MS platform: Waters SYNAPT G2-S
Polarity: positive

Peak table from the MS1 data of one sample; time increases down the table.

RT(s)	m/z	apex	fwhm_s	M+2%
398	516.253	2.4e2	35	-
400	752.260	8.0e2	17	-
400	1129.363	7.9e2	18	-
400	985.315	3.1e2	41	-
401	910.303	4.7e2	35	-
401	874.302	2.5e2	46	-
401	845.719	2.4e2	33	-
405	538.174	3.2e2	39	-
407	239.145	3.1e2	13	-
409	536.178	7.9e2	39	-
409	348.328	4.7e2	67	-
409	843.710	2.6e2	54	-
411	981.317	1.9e3	223	-
411	212.231	3.7e2	47	-
413	240.228	4.3e2	44	-
413	570.612	3.3e2	11	-
413	178.867	2.6e2	48	-
416	834.269	2.5e3	169	-
416	111.084	9.9e2	11	-
416	1129.362	7.3e2	28	-
416	948.326	5.0e2	13	-
416	947.321	4.9e2	9	-
416	537.173	4.2e2	28	-
416	873.296	3.7e2	9	-
416	613.197	3.1e2	13	-
416	171.143	2.8e2	43	-
416	1023.340	2.6e2	22	-
416	177.106	2.4e2	35	-
418	982.301	5.4e2	21	-
418	191.137	4.0e2	28	-
420	409.286	4.0e2	26	-
422	139.043	2.7e2	78	-
422	357.070	2.7e2	57	-
424	564.370	3.6e2	37	-
424	121.032	2.9e2	58	-
426	537.178	4.8e2	18	-
426	817.696	3.0e2	11	-
426	516.553	2.8e2	93	-
429	124.080	3.6e2	35	-
429	751.268	3.1e2	17	-
